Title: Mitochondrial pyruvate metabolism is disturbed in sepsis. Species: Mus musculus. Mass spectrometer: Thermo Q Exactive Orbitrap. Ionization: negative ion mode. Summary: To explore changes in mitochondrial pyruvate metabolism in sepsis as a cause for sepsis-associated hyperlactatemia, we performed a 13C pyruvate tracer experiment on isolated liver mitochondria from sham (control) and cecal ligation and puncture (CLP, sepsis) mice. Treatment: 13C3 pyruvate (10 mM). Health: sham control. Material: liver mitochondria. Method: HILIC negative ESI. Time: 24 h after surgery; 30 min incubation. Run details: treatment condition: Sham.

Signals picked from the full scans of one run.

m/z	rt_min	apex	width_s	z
212.074	13.98	1.4e7	3	-
188.056	13.99	9.9e6	3	-
158.082	13.99	2.7e6	109	-
252.123	13.99	6.3e5	55	-
134.036	14.00	9.2e6	7	-
150.040	14.00	6.2e6	5	-
535.036	14.00	6.9e5	21	-
134.036	14.02	9.5e6	10	-
89.043	14.02	2.2e6	18	-
132.029	14.02	2.0e6	16	-
135.018	14.02	5.9e5	30	-
167.065	14.03	7.0e5	16	-
150.040	14.04	8.3e6	3	-
197.043	14.05	2.5e6	36	-
130.944	14.06	8.5e6	5	-
88.039	14.06	5.4e5	13	-
116.928	14.07	1.4e7	5	-
150.040	14.07	1.0e7	2	-
129.019	14.07	5.8e6	42	-
151.043	14.07	2.1e6	20	-
163.025	14.07	5.8e5	39	-
145.014	14.08	6.6e6	7	-
212.074	14.11	1.5e7	10	-
150.040	14.11	8.7e6	12	-
341.242	14.12	1.3e6	113	-
169.012	14.13	9.2e5	47	-
116.928	14.14	1.4e7	5	-
154.051	14.14	6.0e5	24	-
145.014	14.15	1.4e7	4	-
254.102	14.15	2.2e6	44	1
127.001	14.16	1.4e6	144	-
162.049	14.18	4.5e5	167	-
99.009	14.19	1.6e6	152	-
172.957	14.21	3.1e6	145	-
128.035	14.21	2.7e6	24	-
170.046	14.21	1.0e6	18	-
210.038	14.21	9.5e5	17	-
287.980	14.21	6.5e5	24	-
154.947	14.21	6.5e5	144	-
131.035	14.22	6.2e6	57	-
161.045	14.22	6.0e6	237	-
119.035	14.22	3.1e6	789	-
130.087	14.22	6.7e5	66	-
182.118	14.22	5.7e5	77	-
147.012	14.27	1.0e6	22	-
129.092	14.28	9.5e5	87	-
588.074	14.29	4.9e5	20	-
116.928	14.30	1.4e7	5	-
149.009	14.30	7.1e5	24	-
186.973	14.34	7.9e5	140	-
96.960	14.36	7.0e6	25	-
150.031	14.36	3.9e6	17	-
148.024	14.36	2.6e6	17	-
147.021	14.36	2.5e6	14	-
149.027	14.36	2.3e6	17	-
116.928	14.37	1.5e7	2	-
105.038	14.37	6.4e5	16	-
238.108	14.39	8.5e5	89	-
118.998	14.40	1.0e6	22	-
286.164	14.40	7.1e5	141	-
260.149	14.40	5.5e5	133	-
130.944	14.41	8.9e6	24	-
270.133	14.41	5.9e5	38	-
104.034	14.41	4.9e5	17	-
115.050	14.43	5.1e5	51	-
101.024	14.45	1.4e7	2	-
244.938	14.45	1.1e6	25	-
200.949	14.46	4.8e5	20	-
166.996	14.47	2.4e6	27	-
276.964	14.49	4.7e5	14	-
299.920	14.50	5.3e5	17	-
155.071	14.52	8.5e6	24	-
94.981	14.53	2.6e6	309	-
124.040	14.53	6.8e5	74	-
214.181	14.54	6.1e6	159	-
173.082	14.54	4.7e6	66	-
346.053	14.54	1.5e6	20	-
242.175	14.55	5.2e5	42	-
201.076	14.57	9.6e5	31	-
113.061	14.58	1.1e6	58	-
181.045	14.60	1.3e7	3	-
96.960	14.61	6.2e6	15	-
183.060	14.61	1.7e6	16	-
165.050	14.61	5.4e5	15	-
131.071	14.63	1.2e6	64	-
90.995	14.63	9.9e5	6	-
97.066	14.65	6.6e5	38	-
580.046	14.66	9.4e5	24	-
215.184	14.66	8.1e5	118	-
147.030	14.67	2.2e6	7	-
116.983	14.67	7.1e5	31	-
558.064	14.70	1.2e7	21	1
175.097	14.71	8.5e6	16	-
181.042	14.71	1.3e6	5	-
147.020	14.71	5.2e5	10	-
147.057	14.72	2.3e6	18	-
90.995	14.72	1.2e6	7	-
181.040	14.72	7.0e5	6	-
149.064	14.73	2.3e6	18	-
150.067	14.73	2.2e6	18	-
